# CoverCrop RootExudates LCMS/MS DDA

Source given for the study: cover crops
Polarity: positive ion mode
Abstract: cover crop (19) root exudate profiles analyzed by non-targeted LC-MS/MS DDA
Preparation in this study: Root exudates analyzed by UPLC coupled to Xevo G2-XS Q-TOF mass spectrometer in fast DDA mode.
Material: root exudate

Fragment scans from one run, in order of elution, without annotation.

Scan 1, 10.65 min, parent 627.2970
107.0540:645 138.0656:416 210.0849:999 222.8792:437 258.9510:458 277.9269:770 299.1681:416 301.1762:583 339.2903:708 342.1989:458 357.2491:458 410.8472:541 460.0354:479 482.3170:791 511.2554:416 542.1407:458 557.0618:416 573.2219:500 582.2104:687 586.1225:500 586.3078:729 611.3153:416

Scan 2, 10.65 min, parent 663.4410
59.0541:436 184.0752:507 225.1495:450 280.1308:296 282.1685:296 355.2219:535 371.1057:324 385.2163:380 386.2729:338 449.1341:296 450.2839:521 467.1919:999 495.2662:310 512.4392:324 515.2367:338 519.2971:338 555.0563:338 569.6219:296 585.6418:549 619.3206:450 623.2701:394 655.3892:605

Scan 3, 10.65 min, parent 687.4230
87.0442:569 89.0615:303 133.0904:266 176.0196:278 255.2134:544 290.1716:392 306.9130:316 319.2377:278 463.2971:556 479.8044:506 483.1688:430 498.2678:253 503.2982:253 533.2683:354 546.1628:442 547.4697:999 557.2580:316 557.9217:442 603.2134:379 615.4722:253 634.7941:329 670.8522:442

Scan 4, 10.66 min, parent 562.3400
153.0949:388 195.0684:721 199.1418:407 213.1572:388 237.2289:611 300.1693:500 305.2586:555 307.1372:999 309.1590:425 312.1711:518 333.1794:703 335.8073:611 377.9366:481 379.2216:851 432.1132:481 434.3002:407 452.2711:925 503.3305:463 514.2013:943 517.2156:463 518.3882:518 551.7964:444

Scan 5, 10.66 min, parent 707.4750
199.0958:188 278.1954:261 281.1733:181 373.2622:174 376.2579:188 379.1713:188 412.2570:159 445.0337:239 469.6792:159 479.4803:311 488.2181:196 519.0671:210 520.3005:181 528.1870:999 562.1499:181 639.9641:196 648.3380:217 653.4125:253 661.2946:210 672.2007:181 689.3357:188 689.5206:203

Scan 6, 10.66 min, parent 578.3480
121.1005:884 153.0904:571 191.0270:571 244.1059:599 261.0906:599 301.0537:571 311.1370:713 339.1457:599 343.2183:656 346.1278:656 355.0275:571 373.2271:685 380.8334:999 431.2231:713 437.7127:599 439.3222:713 458.2778:628 470.0334:942 532.3910:828 538.0663:628 541.6393:599 562.1137:599

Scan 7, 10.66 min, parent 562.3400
137.0653:715 198.0409:295 224.1145:263 249.0853:295 266.1176:263 280.1006:358 280.2283:295 280.9802:295 289.0847:316 298.1481:442 354.2161:860 395.2353:284 398.3300:305 413.2130:284 420.8872:999 439.0598:305 475.3409:463 481.0798:284 481.1773:316 501.5300:515 505.1973:347 533.3443:421

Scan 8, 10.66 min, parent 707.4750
156.0390:531 175.1360:595 181.9504:999 194.0137:701 254.8857:638 259.1608:850 291.1495:447 348.2654:617 382.3531:638 392.1993:425 408.2326:510 413.1642:468 419.2271:638 420.1862:574 432.1852:787 525.1368:595 536.2814:531 581.9050:447 628.3289:723 652.2358:447 671.7080:680 689.0122:447

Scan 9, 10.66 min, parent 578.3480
164.9194:296 173.0096:566 250.0733:257 294.0679:309 301.0895:399 333.1974:270 349.2009:360 379.1573:360 392.7627:309 437.7889:386 445.2808:257 451.0920:296 456.9182:257 475.2972:257 487.1825:257 502.1582:309 521.2665:309 524.2268:270 531.5798:309 556.9648:360 570.2593:708 578.3398:999

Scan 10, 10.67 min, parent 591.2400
59.0609:562 123.9391:500 177.1136:645 241.1407:541 247.1434:666 273.1508:666 293.0871:582 312.1721:416 318.1773:500 340.1399:541 385.1731:416 474.0789:500 474.2728:478 480.3106:416 520.0214:416 534.1923:437 550.1664:416 550.3692:582 551.1902:999 562.3864:915 566.8865:416 573.4524:416

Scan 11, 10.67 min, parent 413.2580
130.9675:369 147.0825:350 161.1315:323 184.1070:307 188.0680:369 206.1151:753 231.0659:307 231.0901:569 232.0921:307 267.0305:538 274.1567:354 277.0937:584 291.0052:323 339.1093:446 340.1599:323 341.1883:323 353.1649:338 355.2961:630 367.3430:645 372.1042:999 373.2147:999 396.2509:338

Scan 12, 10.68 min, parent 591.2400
144.0652:236 149.0750:135 178.1409:182 219.0260:162 295.9401:155 309.1243:155 379.1273:155 379.4115:304 417.0063:155 441.1465:169 445.9161:135 447.7402:209 478.0869:155 491.2108:250 528.4317:277 550.2022:155 551.3069:176 552.3530:182 555.4030:196 574.2243:149 574.3584:432 591.2411:999

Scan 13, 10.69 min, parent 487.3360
115.0713:292 139.0378:269 148.9284:999 188.0431:247 218.9382:528 236.9967:483 257.1029:393 287.1984:258 321.7715:370 323.3551:269 330.2067:393 344.2601:269 361.2510:370 384.6589:494 405.0970:269 406.2377:516 442.2856:415 450.4388:258 470.1783:775 470.2128:561 470.3412:269 485.3821:483

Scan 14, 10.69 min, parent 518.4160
124.0808:457 171.0110:528 179.1872:551 280.1548:446 285.1163:504 287.1592:258 306.1715:293 312.2771:457 317.2063:270 337.1241:575 350.2307:493 395.1313:457 406.4449:399 412.3807:420 412.3951:999 428.9898:880 437.1887:281 455.3341:352 472.4206:305 478.2539:493 482.2975:586 490.8314:410

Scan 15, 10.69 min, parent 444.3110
91.0525:285 109.0666:471 112.1096:285 137.0641:899 172.0772:314 179.9905:285 191.1048:285 211.1397:300 217.1486:485 228.1297:442 320.1471:314 322.2734:999 343.1382:314 347.2917:542 363.0545:742 371.2293:357 373.3002:371 381.2419:542 403.2171:871 403.3080:485 404.3295:357 426.3096:357

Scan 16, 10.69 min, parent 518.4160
235.0456:451 259.1532:301 282.1911:342 314.1912:328 353.0557:397 367.1376:465 371.2809:397 387.2494:315 397.1438:370 408.3268:315 412.3900:999 412.4162:958 428.9988:315 438.1495:451 444.3345:411 461.2498:616 472.2257:342 473.2633:315 477.3579:451 478.3263:328 482.3346:342 508.7127:370

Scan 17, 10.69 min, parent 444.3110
83.0837:325 100.1139:300 116.0975:437 137.0522:300 183.0644:362 217.1179:312 227.9577:325 234.1118:500 248.1985:425 251.1931:350 265.2618:699 273.0657:300 279.7965:412 280.3030:999 285.1059:362 318.2444:300 322.2620:587 343.1190:337 353.8673:337 363.1809:674 363.2761:312 404.2140:325

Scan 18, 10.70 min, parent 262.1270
83.0770:234 85.0364:305 93.0701:163 145.9966:283 149.0883:177 180.9617:298 191.1267:234 193.1003:361 203.0936:248 203.1348:220 208.1116:198 220.1194:163 221.1253:177 221.1334:241 230.1171:163 234.0350:234 243.0544:418 246.1222:276 247.1342:999 248.1058:227 248.1461:390 262.1253:750

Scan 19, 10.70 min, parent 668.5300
112.1207:68 139.1425:70 148.1144:42 152.1160:49 223.1157:52 292.0460:45 301.8217:114 367.2722:42 397.3441:63 422.3082:47 468.9403:135 482.2098:110 504.4256:999 505.4251:170 519.2067:58 542.9535:70 546.0699:65 613.2380:66 627.9432:58 654.3547:42 656.7900:38 668.5270:72

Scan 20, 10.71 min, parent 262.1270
110.0979:169 122.0644:161 124.0765:161 134.0992:209 142.0766:378 169.0982:193 181.1284:193 184.1264:507 191.0867:209 206.1113:500 207.1100:169 207.1230:177 222.0368:177 232.1118:523 233.1000:169 246.1004:217 246.1277:177 247.0995:290 248.1053:185 248.1248:395 248.1481:169 262.1244:999

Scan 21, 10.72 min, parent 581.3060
89.0646:242 101.0629:124 115.0747:177 146.1105:219 170.9885:166 195.1808:166 200.1514:118 221.0789:142 227.0971:136 282.3061:136 367.1911:177 393.1587:171 422.3126:148 435.2747:999 436.2721:301 445.1346:130 455.2947:171 458.3660:355 491.3386:154 545.2570:142 547.3443:124 581.2988:571

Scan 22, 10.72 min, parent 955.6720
133.0887:512 529.2506:615 539.2786:666 597.3321:487 601.3301:512 698.2784:461 741.4036:666 755.1783:564 755.2914:538 767.0108:564 874.9661:589 875.6618:718 879.3387:999 913.9555:794 915.0043:666 919.5490:487 934.4296:641

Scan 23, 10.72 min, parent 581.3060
163.1860:263 181.0781:182 187.0201:191 247.0567:209 257.1245:200 280.1029:218 298.1138:300 305.2616:672 311.0914:209 315.1724:636 315.1907:899 378.2326:345 382.1853:354 395.0841:227 415.0865:209 423.1614:227 436.2786:397 446.0539:227 447.0614:272 521.4767:218 522.4679:272 581.3107:999

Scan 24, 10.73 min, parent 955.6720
322.0283:272 628.0413:564 704.0693:190 711.7587:156 717.7702:129 738.2675:224 765.3903:129 789.3533:183 846.8876:122 865.1573:143 889.4549:204 892.9315:122 911.4627:136 915.8671:129 917.1302:163 918.9230:999 926.5089:122 934.3622:129 934.8868:163 935.8260:129 937.9984:245

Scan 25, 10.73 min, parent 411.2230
109.1027:481 182.8549:240 185.0530:304 186.1433:569 215.1468:304 219.1421:291 231.0292:316 231.0901:316 274.2587:316 283.2464:266 300.9966:582 313.2194:228 362.7000:253 367.2648:228 368.2730:430 371.1149:380 371.1577:999 371.1820:266 371.2169:405 393.2068:240 394.2679:228 394.2979:392

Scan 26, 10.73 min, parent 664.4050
97.0303:73 207.0619:70 227.1328:75 239.2170:96 265.1146:73 295.1087:73 351.3003:73 353.3143:183 476.3148:70 494.3538:75 501.5077:90 523.3956:999 524.4024:139 524.4241:222 573.2281:84 574.9766:78 577.1859:290 590.4506:206 600.3747:78 647.3255:75 647.5143:110 653.6613:134

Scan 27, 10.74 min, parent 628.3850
184.0770:384 241.1748:403 283.1867:519 301.0823:519 315.8284:576 318.2338:500 325.2246:615 339.2134:519 352.3027:403 359.1594:999 391.1826:557 440.0020:692 445.2467:461 459.1471:538 465.4176:480 515.2805:403 545.9174:557 553.9547:423 571.8451:538 588.2400:461 610.8728:403 614.7091:461

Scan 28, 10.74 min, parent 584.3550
99.1204:472 103.0734:381 106.9499:327 199.1355:654 209.1902:418 213.0622:454 245.2316:581 253.1037:381 291.1595:509 296.1902:363 315.1028:327 328.1213:545 329.2552:345 343.2214:999 372.2303:636 377.8668:327 386.1753:381 396.0753:418 468.3237:381 471.8852:600 502.3888:381 527.3253:799

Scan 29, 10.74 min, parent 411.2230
100.1134:367 109.0687:367 126.0642:333 147.1146:367 149.0248:333 180.1084:367 201.1657:333 219.1164:333 235.0268:367 237.1527:333 253.2027:417 265.2712:333 282.1740:383 313.1940:999 315.0289:483 322.3098:333 355.2096:750 368.1777:400 371.1493:694 371.2043:400 371.2581:533 393.3137:350

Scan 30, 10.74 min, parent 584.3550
99.1192:99 111.1219:95 172.1017:452 265.0997:95 270.0585:87 271.1045:95 290.2053:107 305.2433:119 306.2489:99 318.1913:83 333.1959:147 359.1879:162 378.1928:103 389.0147:123 439.2622:103 442.0869:115 455.1813:83 498.1410:103 520.2496:119 528.3635:131 540.2879:115 584.3601:999
